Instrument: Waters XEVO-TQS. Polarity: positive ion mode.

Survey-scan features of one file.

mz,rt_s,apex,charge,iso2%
798.639,639,8.9e6,-,-
798.447,642,1.2e7,-,-
797.679,642,1.0e7,-,-
609.817,642,9.6e6,-,-
606.168,645,9.9e6,-,-
496.390,645,9.9e6,-,-
610.073,645,9.6e6,-,-
628.315,645,9.1e6,-,-
474.498,649,1.1e7,-,-
628.379,649,1.1e7,-,-
540.494,649,1.0e7,-,-
622.682,649,1.0e7,-,-
609.625,649,8.9e6,-,-
610.201,649,8.7e6,-,-
754.602,649,8.3e6,-,-
578.836,649,7.5e6,-,-
518.154,655,1.1e7,-,-
387.888,655,1.1e7,-,-
562.513,655,1.1e7,-,-
628.443,655,9.4e6,-,-
628.507,655,9.3e6,-,-
473.922,658,8.0e6,-,-
388.592,661,9.0e6,-,-
628.187,661,8.6e6,-,-
628.251,661,8.5e6,-,-
578.708,661,8.3e6,-,-
325.985,664,1.0e7,-,-
430.137,664,8.0e6,-,-
711.334,664,7.9e6,-,-
540.750,664,7.9e6,-,-
516.746,664,7.5e6,-,-
496.262,668,1.0e7,-,-
388.528,668,1.0e7,-,-
474.562,668,1.0e7,-,-
305.692,668,9.6e6,-,-
488.005,668,8.9e6,-,-
561.873,668,7.4e6,-,-
496.454,671,1.1e7,-,-
606.488,671,8.7e6,-,-
584.789,680,1.0e7,-,-
753.706,680,9.7e6,-,-
584.725,680,9.7e6,-,-
402.676,680,8.9e6,-,-
609.881,680,8.1e6,-,-
518.474,683,1.1e7,-,-
496.198,683,9.9e6,-,-
430.393,683,9.0e6,-,-
488.069,687,9.0e6,-,-
488.261,687,8.6e6,-,-
628.571,693,9.3e6,-,-
496.518,693,8.0e6,-,-
606.040,693,7.8e6,-,-
528.140,699,8.2e6,-,-
570.643,702,7.8e6,-,-
562.065,706,1.1e7,-,-
584.853,706,9.0e6,-,-
473.922,706,8.5e6,-,-
752.426,709,7.3e6,-,-
711.206,712,1.1e7,-,-
577.620,712,9.3e6,-,-
539.982,715,9.4e6,-,-
570.387,715,9.3e6,-,-
584.917,715,7.9e6,-,-
555.280,715,7.4e6,-,-
334.820,721,9.3e6,-,-
139.817,728,2.9e7,-,-
528.588,728,9.6e6,-,-
496.262,728,8.7e6,-,-
540.750,728,8.7e6,-,-
139.561,734,1.5e7,-,-
488.325,734,7.6e6,-,-
140.009,737,2.8e7,-,-
460.543,737,1.0e7,-,-
606.296,740,1.0e7,-,-
570.131,740,8.2e6,-,-
180.663,743,1.3e7,-,-
487.941,743,9.6e6,-,-
798.319,743,9.6e6,-,-
598.999,743,8.5e6,-,-
528.204,747,1.2e7,-,-
359.594,747,9.4e6,-,-
533.645,747,9.0e6,-,-
628.251,747,8.6e6,-,-
798.575,747,8.5e6,-,-
528.652,747,8.4e6,-,-
180.727,750,1.5e7,-,-
181.303,750,1.3e7,-,-
584.917,750,1.0e7,-,-
570.259,750,9.3e6,-,-
446.525,750,8.9e6,-,-
518.154,750,8.8e6,-,-
570.579,750,7.9e6,-,-
140.329,756,1.5e7,-,-
797.807,756,8.7e6,-,-
606.232,759,1.0e7,-,-
325.921,759,8.9e6,-,-
528.076,759,8.8e6,-,-
562.065,759,8.7e6,-,-
606.424,762,1.1e7,-,-
754.538,762,8.0e6,-,-
584.853,766,8.9e6,-,-
408.181,766,7.5e6,-,-
517.834,766,7.0e6,-,-
180.599,769,1.1e7,-,-
430.329,769,1.0e7,-,-
496.390,772,1.0e7,-,-
622.682,772,9.0e6,-,-
628.187,772,8.9e6,-,-
628.379,772,8.7e6,-,-
628.315,772,8.7e6,-,-
474.050,775,1.0e7,-,-
562.578,775,9.4e6,-,-
584.725,775,9.2e6,-,-
606.488,775,9.1e6,-,-
798.255,775,8.3e6,-,-
528.204,778,1.0e7,-,-
496.198,778,9.7e6,-,-
326.626,778,9.7e6,-,-
666.656,778,9.1e6,-,-
711.334,778,8.1e6,-,-
539.982,781,9.7e6,-,-
473.986,785,9.7e6,-,-
534.669,785,8.1e6,-,-
540.686,791,9.0e6,-,-
488.133,791,8.0e6,-,-
488.069,794,1.0e7,-,-
240.586,794,8.5e6,-,-
488.261,794,8.2e6,-,-
474.562,800,9.6e6,-,-
752.362,800,8.9e6,-,-
798.447,800,8.7e6,-,-
540.622,807,1.1e7,-,-
540.046,807,1.0e7,-,-
540.494,807,1.0e7,-,-
798.255,807,9.2e6,-,-
518.538,807,8.9e6,-,-
798.575,807,8.3e6,-,-
562.065,807,8.1e6,-,-
606.552,807,7.9e6,-,-
584.789,810,9.4e6,-,-
599.063,810,9.1e6,-,-
606.616,810,7.9e6,-,-
798.319,813,1.0e7,-,-
599.191,813,7.7e6,-,-
798.383,816,1.0e7,-,-
628.443,816,8.4e6,-,-
628.827,819,9.2e6,-,-
577.620,819,9.1e6,-,-
666.656,819,8.2e6,-,-
584.725,823,1.0e7,-,-
753.770,823,9.8e6,-,-
518.090,823,9.7e6,-,-
430.393,823,8.5e6,-,-
387.824,823,7.8e6,-,-
540.878,823,7.2e6,-,-
570.387,826,1.0e7,-,-
239.754,826,8.0e6,-,-
496.326,829,9.4e6,-,-
359.594,829,8.6e6,-,-
518.602,829,7.8e6,-,-
402.676,829,7.4e6,-,-
628.315,832,1.0e7,-,-
518.026,832,9.1e6,-,-
628.699,832,9.1e6,-,-
628.187,835,8.2e6,-,-
562.001,835,8.0e6,-,-
496.134,838,9.0e6,-,-
528.588,842,9.2e6,-,-
606.488,842,8.8e6,-,-
628.507,842,8.2e6,-,-
754.474,848,8.0e6,-,-
797.807,848,7.7e6,-,-
540.558,851,1.1e7,-,-
570.195,854,8.9e6,-,-
325.921,854,8.9e6,-,-
540.686,857,8.7e6,-,-
539.982,861,9.1e6,-,-
570.451,861,9.0e6,-,-
496.070,864,8.0e6,-,-
570.067,864,7.8e6,-,-
584.917,867,1.0e7,-,-
666.656,870,8.2e6,-,-
584.725,876,9.3e6,-,-
598.999,876,7.7e6,-,-
599.127,883,7.7e6,-,-
